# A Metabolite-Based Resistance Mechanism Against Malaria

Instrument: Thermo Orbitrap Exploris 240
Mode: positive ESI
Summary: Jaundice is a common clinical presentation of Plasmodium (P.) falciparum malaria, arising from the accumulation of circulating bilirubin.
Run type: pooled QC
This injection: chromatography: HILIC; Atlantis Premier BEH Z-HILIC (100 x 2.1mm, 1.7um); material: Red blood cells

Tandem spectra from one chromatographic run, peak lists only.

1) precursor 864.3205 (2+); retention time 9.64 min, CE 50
228.4322 14 / 249.3371 11 / 261.0882 100 / 277.0622 63 / 473.8714 12

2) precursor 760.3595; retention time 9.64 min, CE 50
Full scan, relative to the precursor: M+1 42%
86.0758 21 / 239.1068 100 / 283.0708 76 / 284.0725 35

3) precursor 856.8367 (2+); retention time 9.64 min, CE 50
239.1035 27 / 261.0877 100 / 395.1493 20

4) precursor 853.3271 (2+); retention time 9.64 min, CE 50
170.1889 6 / 193.4441 6 / 198.5760 6 / 239.1061 100 / 240.1069 9 / 277.0618 55 /
418.3139 6 / 515.1515 13

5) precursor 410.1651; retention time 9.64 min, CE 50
69.2717 14 / 77.0274 13 / 172.0672 17 / 239.1057 100

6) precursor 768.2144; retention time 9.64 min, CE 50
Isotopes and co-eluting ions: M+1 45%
138.0640 18 / 156.8114 24 / 157.1339 34 / 203.9309 17 / 262.0082 39 / 292.0283 100 /
293.0217 22 / 530.1236 63

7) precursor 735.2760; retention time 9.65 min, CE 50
131.1181 22 / 168.9825 11 / 193.9575 12 / 239.1058 100 / 240.1075 13 / 277.0531 69 /
295.0651 14 / 369.1678 12 / 404.4246 11 / 515.1541 52 / 516.1582 19 / 632.1969 11

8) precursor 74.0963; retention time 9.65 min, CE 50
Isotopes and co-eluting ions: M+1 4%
46.0651 12 / 74.0964 100

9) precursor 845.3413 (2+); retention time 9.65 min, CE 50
224.8501 12 / 239.1060 100 / 261.0888 98 / 449.5341 11 / 499.1859 20 / 995.2391 12

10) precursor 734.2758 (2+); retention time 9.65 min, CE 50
187.3126 6 / 239.1058 100 / 277.0534 58 / 278.0600 6 / 295.0631 7 / 359.2344 6 /
392.8027 6 / 481.9659 6 / 515.1527 78 / 516.1558 8 / 641.5213 6 / 1336.4376 8

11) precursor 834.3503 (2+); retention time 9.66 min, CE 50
171.2622 5 / 239.1060 100 / 260.5238 6 / 473.5503 5 / 932.8640 5 / 939.6187 6

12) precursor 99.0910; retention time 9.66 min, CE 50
49.3687 78 / 50.4629 75 / 79.4002 81 / 86.4634 100 / 90.8922 85

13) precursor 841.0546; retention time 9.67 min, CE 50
100.6353 85 / 110.7206 81 / 192.8898 81 / 352.5305 80 / 456.6757 100

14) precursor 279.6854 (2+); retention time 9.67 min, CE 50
84.0806 32 / 120.0811 22 / 183.1485 19 / 206.1528 43 / 228.4207 24 / 279.6872 100

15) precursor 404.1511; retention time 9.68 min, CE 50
51.8203 98 / 84.4705 87 / 90.6259 100 / 216.2252 91 / 221.1755 76 / 332.0511 92

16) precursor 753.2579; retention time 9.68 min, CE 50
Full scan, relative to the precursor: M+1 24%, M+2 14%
277.0613 100 / 515.1517 8

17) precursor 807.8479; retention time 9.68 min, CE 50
105.1336 94 / 121.9422 92 / 398.8023 91 / 480.2539 100

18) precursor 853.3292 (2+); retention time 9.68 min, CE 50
239.1058 100 / 240.1083 13 / 241.1040 14 / 277.0612 41 / 279.0602 11 / 346.3824 8 /
560.8992 7

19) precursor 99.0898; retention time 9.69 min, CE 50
52.3039 77 / 54.5751 74 / 55.2959 91 / 77.9541 100 / 87.7675 79 / 96.0169 72

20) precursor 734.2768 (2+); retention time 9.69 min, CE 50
239.1061 100 / 240.1081 27 / 277.0534 34 / 278.0573 22 / 335.8893 18 / 515.1536 36 /
516.1513 21 / 633.1190 19 / 1403.2137 18

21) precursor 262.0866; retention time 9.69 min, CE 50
52.9741 35 / 109.9299 36 / 126.8834 33 / 130.8675 31 / 158.1374 100

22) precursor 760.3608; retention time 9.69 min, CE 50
82.2898 71 / 83.5939 67 / 239.1074 100 / 427.7082 80

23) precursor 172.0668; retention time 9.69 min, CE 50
43.6879 19 / 44.6820 21 / 60.0567 44 / 77.0272 100 / 101.7584 23

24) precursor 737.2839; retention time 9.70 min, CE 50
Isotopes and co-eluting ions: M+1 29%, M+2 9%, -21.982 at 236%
157.1333 4 / 261.0877 100

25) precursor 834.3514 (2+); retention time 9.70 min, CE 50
185.4782 7 / 216.2224 6 / 228.4167 7 / 229.1746 8 / 239.1054 100 / 240.1086 15 /
241.1023 9 / 280.6371 7 / 653.7983 7

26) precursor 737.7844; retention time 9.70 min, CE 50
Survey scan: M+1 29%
157.1334 4 / 261.0877 100 / 262.0904 7

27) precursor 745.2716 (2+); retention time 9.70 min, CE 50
166.0120 42 / 177.4338 39 / 261.0881 100 / 277.0628 50 / 526.7448 43 / 800.0116 46 /
962.0351 52

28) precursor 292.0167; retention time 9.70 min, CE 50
106.7914 62 / 192.9056 56 / 262.0077 100

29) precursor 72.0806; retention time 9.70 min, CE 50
55.0540 32 / 72.0806 100

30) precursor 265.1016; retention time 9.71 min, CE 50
57.5642 4 / 70.4946 4 / 88.2895 5 / 114.0721 16 / 154.0907 6 / 166.6807 4 /
170.5730 5 / 187.2448 4 / 210.4159 5 / 228.4221 5 / 247.0918 100
